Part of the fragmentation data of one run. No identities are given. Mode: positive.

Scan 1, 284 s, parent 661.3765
medium: 283.1541 597.3289 630.3494 360.2032 253.1362 316.1733 209.1134 196.1213 638.3121 286.0713 598.3914 285.1642 620.0510
tall: 629.3541 239.1290 163.0716 177.0875 207.1001

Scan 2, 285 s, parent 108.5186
short: 96.9980
medium: 96.0091 97.9532 90.9380 99.9462 90.0029
tall: 87.0042

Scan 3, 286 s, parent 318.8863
medium: 317.1298 238.8292 293.9576 294.1079 279.9516 162.8774 291.0224 223.0753 254.8366 253.0759 295.9604 247.0098
tall: 295.8706 107.0705 192.8481 297.8651 236.8326 272.8546

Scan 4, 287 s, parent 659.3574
medium: 269.1389 156.9827 368.7391 349.0396 518.7623 215.0950 627.3230 239.1733 621.0387 115.9499 659.3552
tall: 283.1535 207.1020 177.0833 629.3628 628.3268 416.7728 230.8916

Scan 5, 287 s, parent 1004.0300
medium: 944.9846 319.0856 211.9730 140.0678 554.6467 489.1074 513.2128 1000.7802 959.0662 261.1091 945.0340 699.8892 789.9622 452.8987 479.7103 622.6128 943.8642
tall: 943.9863

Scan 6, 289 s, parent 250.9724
short: 151.0731 104.0508
medium: 209.9491 133.9715 227.9521 192.9342 193.9491 224.9211 150.9318 222.9642 198.0079 227.9861
tall: 115.9596 250.9736 245.9695

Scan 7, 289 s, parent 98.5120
medium: 90.0047 77.9993
tall: 87.0064

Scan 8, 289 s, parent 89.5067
short: 86.0034
medium: 78.9987 83.0022 81.9399 77.0012
tall: 87.0040

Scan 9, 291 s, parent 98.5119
medium: 77.9990 88.0040 96.0090 90.0103
tall: 87.0030

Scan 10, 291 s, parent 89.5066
short: 79.5941 86.1625
medium: 78.0010
tall: 87.0043

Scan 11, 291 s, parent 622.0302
short: 227.9248 475.9956 455.9893 331.9494 288.9354 296.8305 289.9410 123.1151 297.1975 348.8859 578.9787 395.0083 269.9419 477.9963 245.9324 223.9312
medium: 540.0164
tall: 622.0281

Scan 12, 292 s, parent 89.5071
medium: 79.0226 77.9989 87.5048
tall: 87.0048

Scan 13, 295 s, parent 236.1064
medium: 216.0897 225.1016 217.1196 99.9840 188.9935 212.9468 226.1073 225.2392 97.9725 174.0267 178.9776 211.9469 228.0254 169.0044
tall: 236.1076

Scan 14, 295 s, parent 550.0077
medium: 133.9739 247.9323 399.2472 319.9343 365.9666 166.0276 527.5134 325.0691 528.5000 398.2429 131.9729 508.9478 527.9830 429.2508 539.4894
tall: 526.9933 538.4962 115.9600

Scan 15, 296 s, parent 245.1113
medium: 227.2586
tall: 164.1066 236.1051 209.1917 202.9782

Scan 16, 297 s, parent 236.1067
medium: 195.8069 162.8374 224.0730 225.0674
tall: 216.0891 212.9477 180.9127 224.1010 183.9753 236.1033 231.9351 214.0125 219.0738 152.9363 218.8244 193.9800 217.0361 217.1128

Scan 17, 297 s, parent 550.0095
medium: 133.9729 550.0083 539.5114 527.4969 527.9922 527.0386 517.9922 538.0049 225.0056 495.9818 435.0046 540.4960 351.8965 526.0317 186.0409
tall: 526.9930 115.9590 538.5029

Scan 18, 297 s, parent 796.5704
short: 348.8640 549.9277 748.3997 538.9340 776.4197 456.9661 754.9479 324.2106 393.9641 245.1304 318.1626 358.2464 712.0032
medium: 377.2635 422.3183 423.3253
tall: 376.2566 421.3166

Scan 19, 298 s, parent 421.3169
short: 292.2017 302.1844 246.8423 300.9843 294.1850 378.2646 220.1350 373.7538 293.1864 266.0138 303.0908 165.0913 335.1768 216.8243
medium: 377.2621
tall: 376.2607 421.3176

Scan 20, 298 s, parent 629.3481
medium: 208.0966 518.9153 316.1842 489.5993 334.0056 583.6359 377.0824 627.1169 156.9913 420.7759 532.9765 284.1702 589.0287 443.8056
tall: 207.0994 315.1803 283.1549 177.0896

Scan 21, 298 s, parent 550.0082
medium: 527.4999 133.9695 538.5115 115.9561 311.0608 243.1534 238.9518 529.6591 173.0178 312.1640 303.3573 484.3203 518.4910 344.8482 336.3362 248.9238 471.4850
tall: 526.9922

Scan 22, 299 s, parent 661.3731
short: 178.0907 359.1968 302.1626 239.1246 629.3425 301.1547 630.3453 269.1399 208.1016 209.1115 445.1549 299.0895
medium: 284.1530 316.1785
tall: 283.1531 315.1768 207.0988 177.0877

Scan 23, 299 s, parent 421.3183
medium: 377.2720 264.8813 334.9077 159.9702 382.9425 280.8533 359.2015 378.2115 210.1962 357.2112 363.9294 339.1984 378.2572 164.9934 246.8648 362.8924
tall: 376.2597 421.3138

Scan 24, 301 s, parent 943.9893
short: 592.9004 789.9814 446.7398
medium: 299.9638 725.8575 529.9606 740.9374 436.9839 634.1628 880.2791 905.7523 338.9261 584.2606 634.7893 371.1339 675.0302 866.9646
tall: 944.0010

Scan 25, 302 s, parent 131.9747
medium: 91.0075 90.9593 114.0938 114.1494
tall: 113.9623 90.9029 111.9871

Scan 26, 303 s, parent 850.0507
short: 440.9760 248.9212 675.9827 558.0535 548.9512 808.1057 428.0602 807.8896 810.0340 345.0098
medium: 850.0547 632.2795 563.9796 677.9935 809.0105 292.9211 486.7591
tall: 808.0020

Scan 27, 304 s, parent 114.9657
tall: 114.9641 102.9667

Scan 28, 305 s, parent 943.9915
short: 585.5962 362.9941 790.9990 817.5457 922.0357 853.4000 543.2360 314.7918 657.7719 318.7878 480.8609 809.6393
medium: 440.9257 182.0282 109.0653 672.9431 659.6548
tall: 943.9927

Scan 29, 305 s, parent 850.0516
short: 347.9321 345.0409 410.0919 328.9635 704.9471 312.7946 809.0266 714.5938 357.9456 544.0592 432.9352 810.0155
medium: 850.0435 808.0584 543.9600 642.4240 281.2333
tall: 807.9926

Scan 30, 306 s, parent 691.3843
short: 253.1381 346.1883 301.1627 659.3787 306.0702 208.1048 345.3758 239.1274 638.7636
medium: 163.0775 316.1810 313.1595 659.3385
tall: 283.1506 177.0863 207.0982 315.1767 345.1903

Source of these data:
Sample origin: Homo sapiens
MS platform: maXis
Clinical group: severe dental caries
Method: C18 reverse phase, ESI positive, maXis
Dentition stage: Primary
Material: saliva
Extract: methanol-water (4:1)
Data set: Children Saliva
